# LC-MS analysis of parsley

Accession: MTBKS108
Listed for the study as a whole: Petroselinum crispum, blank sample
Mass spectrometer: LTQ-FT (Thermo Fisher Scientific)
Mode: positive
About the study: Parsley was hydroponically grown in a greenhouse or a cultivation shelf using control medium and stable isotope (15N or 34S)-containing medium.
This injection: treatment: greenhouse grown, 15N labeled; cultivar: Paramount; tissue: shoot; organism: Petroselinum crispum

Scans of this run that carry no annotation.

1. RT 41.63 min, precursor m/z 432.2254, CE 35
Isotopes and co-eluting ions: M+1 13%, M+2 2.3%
50-100%: 385.224	187.154
20-50%: 373.208	229.195	415.420	350.860	417.018	271.015	319.023	161.038	402.312	247.025	287.150	364.810	315.209
5-20%: 367.142	306.950	416.223	295.081	337.221	379.722	317.177

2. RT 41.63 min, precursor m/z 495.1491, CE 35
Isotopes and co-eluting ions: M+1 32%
50-100%: 477.047	247.073
5-20%: 458.926	229.075	433.154	355.103	347.269	451.357	437.322	315.130	174.915	343.134	449.353
0-5%: 407.058	333.144	467.456	219.047	325.872	365.416	419.246	459.949	335.215

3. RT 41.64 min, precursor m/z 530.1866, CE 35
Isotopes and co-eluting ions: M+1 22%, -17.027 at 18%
50-100%: 247.120
20-50%: 476.931	494.375	229.183
5-20%: 495.079	512.143	458.977	424.923	493.296	433.198
0-5%: 406.832	458.352	470.916	230.987	174.927	368.072	475.837	384.287	399.370	243.230	513.027	301.945

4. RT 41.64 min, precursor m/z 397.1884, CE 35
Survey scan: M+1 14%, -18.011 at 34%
50-100%: 379.039
20-50%: 337.306	368.980	243.275
5-20%: 118.862	232.211	368.116	203.187	275.214	361.252	323.096	351.184	308.975	355.245	159.087	251.293	162.039	332.816	257.115	343.180	373.410	234.890

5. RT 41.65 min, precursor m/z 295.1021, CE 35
50-100%: 277.120	259.072	114.943
20-50%: 145.070	251.149	249.066	162.992	280.078
5-20%: 231.215	205.112	175.057	239.067	151.147	235.012	217.166	166.035	211.264	133.041	263.013	266.991	286.234	241.028

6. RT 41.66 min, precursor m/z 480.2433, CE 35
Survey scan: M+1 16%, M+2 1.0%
50-100%: 294.860	301.047
20-50%: 318.180	462.246	258.765
5-20%: 312.793	330.762	151.021	350.353	463.222	265.124	168.956	348.206	444.991	240.786	461.248	444.239
0-5%: 282.839	464.142	426.929	417.328	452.287

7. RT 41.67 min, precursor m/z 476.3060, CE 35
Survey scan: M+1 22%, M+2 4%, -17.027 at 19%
50-100%: 459.315
5-20%: 385.167	458.663
0-5%: 433.303	423.019	339.099

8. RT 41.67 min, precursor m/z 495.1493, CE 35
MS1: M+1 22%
50-100%: 477.285	247.122
20-50%: 458.900	451.231
5-20%: 319.292	347.188	433.145	341.157	229.130	355.177	335.083	414.388	399.472	201.019	437.225	343.033	187.154	315.021	331.203	373.268	393.445	329.341

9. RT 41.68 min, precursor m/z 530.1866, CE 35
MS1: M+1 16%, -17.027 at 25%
50-100%: 247.126
20-50%: 476.744	494.347	229.101	494.969
5-20%: 433.077	512.130
0-5%: 512.848	459.214	174.974	485.146	511.462	486.271	201.018	231.217	513.492	248.838	407.218	151.031

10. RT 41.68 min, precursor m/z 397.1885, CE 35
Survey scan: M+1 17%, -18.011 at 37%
50-100%: 379.328
20-50%: 275.146	251.171
5-20%: 272.192	245.115	350.985	369.347	271.261	192.982	361.290	335.290	349.323	313.143	160.943	265.188	309.023	277.117	149.135	299.238	301.359	366.257	138.889

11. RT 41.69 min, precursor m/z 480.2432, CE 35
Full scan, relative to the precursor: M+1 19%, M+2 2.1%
50-100%: 294.921	301.112
20-50%: 462.227	318.140	444.379	317.025	168.906
5-20%: 151.167	463.151	471.210	264.893	228.805	350.230	348.265	376.399	293.775	358.099	392.482	347.269
0-5%: 445.322	454.757	270.212

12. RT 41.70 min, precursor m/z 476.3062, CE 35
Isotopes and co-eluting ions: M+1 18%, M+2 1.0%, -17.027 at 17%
50-100%: 459.156
5-20%: 385.206
0-5%: 147.069	441.114	251.261

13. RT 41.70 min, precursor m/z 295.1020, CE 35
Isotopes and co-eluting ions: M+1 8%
50-100%: 277.004
20-50%: 267.190	262.847	258.891	175.045	144.844	251.205	115.055
5-20%: 163.080	234.992	133.049	216.899	219.175	240.909	206.980	286.280	253.102	280.157	107.037	249.980	177.115	192.998

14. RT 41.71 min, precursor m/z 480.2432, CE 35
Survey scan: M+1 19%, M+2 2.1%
50-100%: 407.215
20-50%: 473.306	464.158
5-20%: 398.136	416.195	416.797	352.183	351.199	341.232	251.159	465.003	332.354	424.386	437.319	333.203
0-5%: 446.108	344.311	334.179	317.161	335.162	399.174	359.932

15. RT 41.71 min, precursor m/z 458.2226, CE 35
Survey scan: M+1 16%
50-100%: 320.874	339.002	440.302
20-50%: 278.967	414.273	338.327
5-20%: 294.202	293.360	341.351	441.217	312.301	162.876	311.235	376.851	448.918	192.044	145.127	409.004	411.964	442.695	320.058	303.003

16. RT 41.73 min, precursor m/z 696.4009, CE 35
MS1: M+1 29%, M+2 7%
50-100%: 517.128
0-5%: 265.081	429.069	309.104	473.101	353.129	221.126	411.006	385.297	323.053	499.053	366.968

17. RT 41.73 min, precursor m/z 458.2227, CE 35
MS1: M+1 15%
50-100%: 320.871	338.960
20-50%: 440.286	279.255	338.181
5-20%: 162.927	320.153	414.075	311.174	412.301	312.184	302.704	293.225	294.304	297.366
0-5%: 399.183	400.290	144.975	264.788	220.041	383.775	441.316

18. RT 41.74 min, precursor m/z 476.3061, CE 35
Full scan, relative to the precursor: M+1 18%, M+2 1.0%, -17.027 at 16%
50-100%: 460.179	459.343
5-20%: 433.111	386.293
0-5%: 385.352	229.111	424.081	441.179

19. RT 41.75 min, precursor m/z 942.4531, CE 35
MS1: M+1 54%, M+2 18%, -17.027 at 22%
50-100%: 924.347
20-50%: 618.227	599.696
5-20%: 617.268	780.202	570.056	406.795	766.685	431.217	910.310	896.053	518.023	906.164
0-5%: 290.917	513.157

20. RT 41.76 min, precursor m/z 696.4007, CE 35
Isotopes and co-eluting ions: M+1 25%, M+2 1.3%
50-100%: 517.186
0-5%: 429.213	265.038	473.372	309.152	353.195	411.022	221.021	499.202

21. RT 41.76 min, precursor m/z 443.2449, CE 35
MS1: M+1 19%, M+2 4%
50-100%: 205.034
20-50%: 425.205	297.227
5-20%: 146.935	207.130	279.271
0-5%: 221.051	277.193	323.171	295.128	219.184	321.365	157.107

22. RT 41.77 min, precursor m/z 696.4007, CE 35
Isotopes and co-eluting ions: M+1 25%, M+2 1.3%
50-100%: 517.172
5-20%: 518.262
0-5%: 309.078	429.289	473.087	264.993	353.136	221.067	411.033	397.197

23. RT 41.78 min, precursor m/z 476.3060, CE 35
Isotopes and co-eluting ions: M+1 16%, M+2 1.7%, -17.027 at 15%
50-100%: 460.205
20-50%: 459.395
5-20%: 433.193	386.256
0-5%: 385.189	423.955

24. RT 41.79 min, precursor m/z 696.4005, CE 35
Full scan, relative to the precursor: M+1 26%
50-100%: 517.151
5-20%: 518.133
0-5%: 473.243	429.229	309.113	353.145	265.192	397.213	221.094	499.091	410.906	385.305

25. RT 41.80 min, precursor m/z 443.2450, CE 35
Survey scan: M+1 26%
50-100%: 205.051	425.202
20-50%: 297.182
5-20%: 146.989	207.159	279.222
0-5%: 221.233	296.320	295.217	277.165	206.044	323.291	157.046	321.337	219.152	399.377	239.183

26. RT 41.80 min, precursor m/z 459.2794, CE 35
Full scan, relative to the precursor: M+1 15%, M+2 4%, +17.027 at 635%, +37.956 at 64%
50-100%: 385.243
20-50%: 441.295	415.152	338.990	339.941
5-20%: 147.006	297.181	325.093	321.941	320.966	295.168	132.978	265.007	177.144	423.166	341.203	251.196	162.928	221.149	215.095	279.087	190.912

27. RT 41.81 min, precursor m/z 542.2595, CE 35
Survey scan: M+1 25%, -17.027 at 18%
50-100%: 345.040	327.199
5-20%: 524.345	523.520	295.370	344.360	366.185	361.128	525.211	379.163
0-5%: 365.161	505.665	360.042	506.994	451.400	496.273	343.017	230.931	470.790	533.433	484.476	189.134

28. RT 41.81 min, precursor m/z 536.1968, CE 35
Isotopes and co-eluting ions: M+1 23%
50-100%: 180.987
20-50%: 320.734	492.128	518.342
5-20%: 356.151	519.138
0-5%: 152.986	500.024	287.240	247.086	246.304	454.763	507.514	501.208	324.075	399.248	162.904	339.396	302.764	488.474	338.787	225.083

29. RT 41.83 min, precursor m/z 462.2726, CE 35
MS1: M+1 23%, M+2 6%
50-100%: 409.057
0-5%: 381.021	367.003	191.010	427.258	147.013	279.075	444.263

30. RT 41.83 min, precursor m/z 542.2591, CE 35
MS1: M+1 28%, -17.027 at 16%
50-100%: 345.001	327.139	362.664
20-50%: 524.230
5-20%: 344.393	523.234	295.179	366.192	365.139	248.798	335.023	361.976	163.099	361.246
0-5%: 525.180	496.051	460.714	533.090	405.327	231.037	522.509	379.463
